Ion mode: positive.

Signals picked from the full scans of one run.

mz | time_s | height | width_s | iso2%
113.019 | 438 | 7.1e0 | 5 | -
111.520 | 439 | 1.2e1 | 3 | -
199.987 | 439 | 6.4e0 | 5 | -
102.014 | 439 | 7.1e0 | 5 | -
137.994 | 439 | 5.1e0 | 6 | -
171.999 | 440 | 2.0e1 | 6 | -
145.929 | 441 | 1.3e1 | 6 | -
149.956 | 443 | 8.1e0 | 6 | -
114.019 | 443 | 2.0e0 | 4 | -
112.516 | 444 | 1.0e1 | 7 | -
363.789 | 444 | 3.0e0 | 4 | -
321.898 | 444 | 2.0e0 | 4 | -
169.981 | 445 | 1.8e1 | 6 | -
130.014 | 445 | 1.2e1 | 2 | -
313.918 | 445 | 5.1e0 | 3 | -
102.012 | 446 | 6.1e0 | 8 | -
171.996 | 447 | 1.7e1 | 21 | -
201.004 | 447 | 9.2e0 | 4 | -
304.890 | 447 | 4.1e0 | 5 | -
101.510 | 447 | 3.0e0 | 4 | -
111.984 | 448 | 2.1e1 | 12 | -
101.013 | 448 | 4.1e0 | 6 | -
159.971 | 448 | 2.0e1 | 4 | -
111.521 | 448 | 1.2e1 | 5 | -
102.036 | 448 | 7.1e0 | 7 | -
199.987 | 448 | 5.1e0 | 4 | -
126.950 | 448 | 3.0e0 | 5 | -
102.090 | 449 | 7.1e0 | 8 | -
139.995 | 449 | 1.9e1 | 4 | -
117.934 | 449 | 9.1e0 | 8 | -
102.094 | 449 | 9.0e0 | 4 | -
165.994 | 450 | 5.1e0 | 5 | -
145.936 | 451 | 1.8e1 | 4 | -
115.968 | 451 | 1.5e1 | 4 | -
238.067 | 451 | 1.5e1 | 5 | -
114.973 | 451 | 1.2e1 | 5 | -
125.965 | 451 | 6.1e0 | 3 | -
131.973 | 451 | 4.1e0 | 3 | -
112.018 | 452 | 3.3e1 | 3 | -
110.020 | 452 | 2.9e1 | 21 | -
387.174 | 452 | 2.1e1 | 9 | -
385.174 | 453 | 3.0e1 | 4 | -
159.118 | 453 | 1.6e1 | 3 | -
137.987 | 453 | 6.8e0 | 10 | -
388.160 | 453 | 6.1e0 | 4 | -
274.878 | 453 | 4.1e0 | 6 | -
110.974 | 453 | 3.0e0 | 4 | -
149.133 | 453 | 2.6e1 | 3 | -
387.167 | 453 | 2.3e1 | 5 | -
253.087 | 453 | 7.1e0 | 5 | -
384.166 | 453 | 6.3e0 | 4 | -
100.013 | 453 | 6.1e0 | 6 | -
109.109 | 453 | 2.0e0 | 3 | -
169.978 | 454 | 1.7e1 | 6 | -
143.961 | 454 | 1.5e1 | 5 | -
184.988 | 454 | 1.2e1 | 5 | -
149.032 | 454 | 4.1e0 | 4 | -
324.089 | 454 | 4.1e0 | 5 | -
201.000 | 454 | 6.5e0 | 8 | -
112.963 | 455 | 1.2e1 | 5 | -
177.128 | 455 | 1.0e1 | 5 | -
114.970 | 455 | 9.1e0 | 5 | -
127.973 | 455 | 3.0e0 | 4 | -
301.255 | 455 | 8.1e0 | 7 | -
195.593 | 455 | 6.4e0 | 4 | -
153.981 | 455 | 5.5e0 | 7 | -
180.971 | 455 | 2.0e0 | 4 | -
507.360 | 456 | 4.1e0 | 3 | -
817.739 | 456 | 2.0e0 | 3 | -
159.969 | 457 | 1.4e1 | 5 | -
213.151 | 457 | 6.1e0 | 5 | -
385.180 | 458 | 2.2e1 | 4 | -
158.005 | 458 | 1.9e1 | 19 | -
169.984 | 458 | 1.9e1 | 4 | -
177.123 | 458 | 1.1e1 | 4 | -
153.007 | 458 | 3.0e0 | 3 | -
159.119 | 458 | 7.1e0 | 4 | -
598.314 | 459 | 3.4e1 | 4 | -
385.166 | 459 | 2.1e1 | 3 | -
270.081 | 459 | 1.2e1 | 4 | -
102.091 | 459 | 8.1e0 | 6 | -
107.089 | 459 | 5.1e0 | 4 | -
271.084 | 459 | 3.3e1 | 5 | -
112.958 | 459 | 1.1e1 | 6 | -
142.972 | 459 | 7.1e0 | 5 | -
167.144 | 459 | 6.3e0 | 2 | -
133.103 | 460 | 1.5e1 | 5 | -
145.955 | 460 | 5.8e0 | 7 | -
151.114 | 460 | 4.1e0 | 3 | -
111.980 | 460 | 1.7e1 | 4 | -
137.139 | 460 | 1.2e1 | 3 | -
105.071 | 460 | 6.1e0 | 5 | -
127.969 | 461 | 8.1e0 | 2 | -
369.011 | 461 | 8.1e0 | 6 | -
138.991 | 461 | 6.1e0 | 4 | -
790.099 | 461 | 4.1e0 | 5 | -
115.077 | 461 | 4.1e0 | 2 | -
137.955 | 461 | 3.0e0 | 5 | -
102.132 | 461 | 2.0e0 | 8 | -
271.090 | 461 | 3.2e1 | 3 | -
147.119 | 461 | 4.1e0 | 4 | -
128.035 | 461 | 3.0e0 | 5 | -
117.960 | 462 | 6.2e0 | 4 | -
270.091 | 463 | 9.0e0 | 3 | -
113.014 | 463 | 5.1e0 | 7 | -
102.507 | 463 | 3.0e0 | 6 | -
101.077 | 463 | 3.0e0 | 5 | -
102.513 | 463 | 3.0e0 | 5 | -
213.893 | 464 | 4.1e0 | 3 | -
259.896 | 464 | 2.0e0 | 3 | -
135.120 | 464 | 8.1e0 | 4 | -
158.001 | 465 | 2.1e1 | 4 | -
110.523 | 465 | 6.1e0 | 3 | -
112.515 | 465 | 6.1e0 | 6 | -
146.990 | 465 | 5.1e0 | 4 | -
124.955 | 465 | 4.1e0 | 3 | -
156.968 | 466 | 1.1e1 | 5 | -
129.956 | 466 | 3.0e0 | 4 | -
153.967 | 467 | 5.1e0 | 4 | -
117.964 | 467 | 8.1e0 | 6 | -
113.013 | 467 | 7.1e0 | 6 | -
111.989 | 468 | 2.2e1 | 4 | -
110.020 | 468 | 3.6e1 | 38 | -
102.513 | 468 | 3.0e0 | 4 | -
182.980 | 469 | 1.6e1 | 4 | -
187.963 | 470 | 8.9e0 | 3 | -
101.007 | 470 | 3.0e0 | 3 | -
140.994 | 470 | 8.1e0 | 4 | -
100.512 | 471 | 1.7e1 | 4 | -
130.012 | 471 | 7.1e0 | 5 | -
145.945 | 471 | 1.8e1 | 4 | -
112.960 | 471 | 1.2e1 | 4 | -
139.988 | 472 | 1.8e1 | 12 | -
258.891 | 472 | 1.1e1 | 4 | -
127.977 | 472 | 4.6e0 | 5 | -
257.232 | 472 | 1.9e1 | 5 | -
130.006 | 472 | 5.1e0 | 4 | -
100.958 | 472 | 2.0e0 | 4 | -
137.987 | 473 | 5.9e0 | 6 | -
282.237 | 473 | 3.0e0 | 5 | -
568.321 | 473 | 2.3e1 | 8 | -
679.253 | 473 | 7.1e0 | 5 | -
110.518 | 473 | 6.1e0 | 8 | -
102.092 | 473 | 5.1e0 | 3 | -
100.508 | 474 | 2.0e1 | 8 | -
143.967 | 474 | 1.0e1 | 3 | -
531.305 | 474 | 2.5e1 | 7 | -
551.310 | 475 | 1.0e1 | 3 | -
126.959 | 475 | 8.1e0 | 3 | -
131.976 | 475 | 4.1e0 | 4 | -
155.978 | 476 | 6.1e0 | 3 | -
283.910 | 476 | 2.0e0 | 5 | -
306.892 | 476 | 2.0e0 | 4 | -
181.985 | 476 | 2.0e0 | 5 | -
159.967 | 476 | 1.8e1 | 6 | -
283.244 | 476 | 1.5e1 | 5 | -
111.984 | 477 | 2.8e1 | 7 | -
115.964 | 477 | 1.8e1 | 10 | -
111.522 | 477 | 1.5e1 | 13 | -
143.049 | 477 | 9.1e0 | 3 | -
102.033 | 477 | 5.9e0 | 4 | -
529.285 | 477 | 4.1e0 | 8 | -
100.512 | 477 | 1.4e1 | 5 | -
101.504 | 477 | 4.1e0 | 4 | -
594.220 | 477 | 2.0e0 | 4 | -
182.980 | 478 | 1.7e1 | 4 | -
677.245 | 478 | 2.0e0 | 5 | -
550.326 | 479 | 3.1e1 | 5 | -
112.962 | 479 | 2.1e1 | 6 | -
179.994 | 480 | 3.0e0 | 5 | -
171.998 | 480 | 1.8e1 | 16 | -
243.879 | 480 | 5.1e0 | 4 | -
102.090 | 481 | 8.1e0 | 5 | -
301.258 | 482 | 2.5e1 | 4 | -
137.990 | 482 | 5.1e0 | 6 | -
241.883 | 482 | 1.3e1 | 4 | -
101.012 | 482 | 5.1e0 | 4 | -
565.311 | 482 | 4.1e0 | 6 | -
102.012 | 483 | 6.1e0 | 7 | -
115.966 | 483 | 1.9e1 | 4 | -
142.992 | 483 | 6.1e0 | 5 | -
131.960 | 483 | 3.0e0 | 3 | -
551.318 | 484 | 7.1e0 | 7 | -
137.984 | 484 | 7.8e0 | 3 | -
158.004 | 485 | 1.5e1 | 6 | -
126.972 | 485 | 5.1e0 | 6 | -
159.965 | 485 | 1.7e1 | 3 | -
144.989 | 485 | 4.2e0 | 6 | -
113.015 | 486 | 7.4e0 | 9 | -
100.008 | 486 | 5.1e0 | 3 | -
184.985 | 487 | 2.0e1 | 7 | -
259.882 | 487 | 3.0e0 | 3 | -
154.995 | 488 | 1.7e1 | 4 | -
137.990 | 488 | 7.1e0 | 3 | -
139.989 | 488 | 1.7e1 | 8 | -
149.960 | 488 | 7.1e0 | 5 | -
101.507 | 488 | 6.1e0 | 6 | -
140.964 | 488 | 6.1e0 | 3 | -
259.882 | 488 | 3.0e0 | 3 | -
100.509 | 489 | 2.9e1 | 17 | -
